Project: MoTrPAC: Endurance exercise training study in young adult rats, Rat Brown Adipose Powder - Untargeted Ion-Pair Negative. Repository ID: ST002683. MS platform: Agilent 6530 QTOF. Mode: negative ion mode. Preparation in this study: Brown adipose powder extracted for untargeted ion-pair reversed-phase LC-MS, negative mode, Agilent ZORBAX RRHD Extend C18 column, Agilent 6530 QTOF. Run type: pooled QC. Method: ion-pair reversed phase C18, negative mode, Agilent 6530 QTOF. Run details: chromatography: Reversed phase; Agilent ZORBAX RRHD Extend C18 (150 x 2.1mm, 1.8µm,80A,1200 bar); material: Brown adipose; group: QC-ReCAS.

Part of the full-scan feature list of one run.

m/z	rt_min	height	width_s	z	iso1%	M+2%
317.980	4.31	5.7e3	7	-	-	-
115.921	4.31	3.0e3	6	-	-	-
103.921	4.31	2.2e3	13	-	-	-
231.956	4.32	6.1e3	6	-	-	-
436.052	4.32	5.5e3	6	-	-	-
303.015	4.32	5.0e3	7	1	16	-
320.987	4.32	3.7e3	6	-	-	-
247.972	4.32	3.1e3	7	-	-	-
200.973	4.32	3.0e3	6	-	-	-
318.983	4.32	2.6e3	8	-	-	-
442.069	4.32	2.6e3	5	-	-	-
472.997	4.32	2.1e3	5	-	-	-
309.031	4.32	2.0e3	6	-	-	-
420.926	4.32	1.9e3	6	-	-	-
291.063	4.32	1.8e3	5	-	-	-
244.962	4.34	2.2e3	7	-	-	-
304.984	4.34	1.8e3	8	-	-	-
266.946	4.37	6.5e3	7	-	-	-
165.006	4.42	8.5e3	9	-	-	-
197.032	4.42	7.0e3	9	-	-	-
335.049	4.42	2.9e3	6	-	-	-
300.953	4.42	2.0e3	10	-	-	-
352.010	4.44	2.2e3	11	-	-	-
364.967	4.44	2.2e3	9	-	-	-
342.984	4.44	1.9e3	7	-	-	-
511.956	4.46	2.5e3	8	-	-	-
423.000	4.47	3.1e3	22	-	-	-
365.136	4.51	3.9e3	9	-	-	-
434.950	4.51	2.4e3	11	-	-	-
504.937	4.51	2.1e3	13	-	-	-
523.910	4.51	1.9e3	18	-	-	-
463.013	4.52	3.0e3	44	-	-	-
605.910	4.52	2.5e3	83	-	-	-
532.921	4.52	1.9e3	18	-	-	-
529.925	4.54	4.9e3	76	1	28	49
381.009	4.54	4.6e3	69	-	-	-
368.923	4.54	2.6e3	60	-	-	-
390.965	4.54	2.5e3	67	-	-	-
349.939	4.54	2.3e3	19	-	-	-
452.924	4.54	1.8e3	33	-	-	-
525.902	4.56	2.1e3	18	-	-	-
374.993	4.57	5.2e3	51	-	-	-
480.986	4.57	3.8e3	66	-	-	-
556.971	4.57	3.7e3	44	1	28	52
611.925	4.57	2.8e3	57	-	-	-
492.945	4.57	2.6e3	62	-	-	-
656.937	4.57	1.8e3	7	-	-	-
510.934	4.57	1.8e3	16	-	-	-
392.965	4.59	4.8e3	69	-	-	-
456.996	4.59	2.8e3	72	-	-	-
574.948	4.59	2.7e3	12	-	-	-
440.970	4.59	1.9e3	67	-	-	-
598.956	4.61	2.2e3	18	-	-	-
476.964	4.62	2.3e3	41	-	-	-
538.998	4.62	1.9e3	57	-	-	-
486.067	4.66	2.5e3	9	-	-	-
586.043	4.66	2.1e3	11	-	-	-
346.056	4.66	2.0e3	7	-	-	-
537.002	4.66	1.9e3	7	-	-	-
322.061	4.67	7.7e3	8	-	-	-
246.075	4.67	5.7e3	8	-	-	-
340.034	4.67	4.8e3	8	-	-	-
422.036	4.67	3.4e3	9	-	-	-
331.091	4.67	3.3e3	8	-	-	-
504.041	4.67	3.2e3	8	-	-	-
103.921	4.67	2.7e3	6	-	-	-
173.963	4.67	2.4e3	7	-	-	-
342.030	4.67	2.2e3	8	-	-	-
552.971	4.67	2.2e3	9	-	-	-
280.013	4.67	2.1e3	8	-	-	-
518.152	4.67	1.9e3	5	-	-	-
337.026	4.69	6.4e3	8	-	-	-
404.064	4.69	6.2e3	9	-	-	-
351.132	4.69	3.7e3	4	-	-	-
427.119	4.69	3.5e3	6	-	-	-
500.006	4.69	2.8e3	5	-	-	-
337.928	4.69	2.5e3	8	-	-	-
419.029	4.69	2.5e3	10	-	-	-
509.122	4.69	2.4e3	7	-	-	-
527.094	4.69	2.4e3	6	-	-	-
442.084	4.69	2.3e3	5	-	-	-
580.023	4.69	2.3e3	10	-	-	-
377.937	4.69	2.3e3	8	-	-	-
360.164	4.69	2.2e3	4	-	-	-
303.989	4.69	2.1e3	7	-	-	-
501.028	4.69	2.0e3	8	-	-	-
470.977	4.69	1.9e3	6	-	-	-
582.019	4.69	1.8e3	5	-	-	-
173.102	4.71	3.0e3	6	-	-	-
372.993	4.71	2.7e3	8	-	-	-
338.031	4.71	2.4e3	9	-	-	-
445.092	4.71	2.3e3	6	-	-	-
540.006	4.71	2.0e3	11	-	-	-
506.035	4.71	1.9e3	5	-	-	-
619.006	4.71	1.9e3	10	1	51	-
443.090	4.71	1.8e3	4	-	-	-
498.019	4.72	2.3e3	11	-	-	-
446.053	4.72	1.9e3	9	-	-	-
232.869	4.74	2.7e3	64	-	-	-
490.935	4.79	1.8e3	21	-	-	-
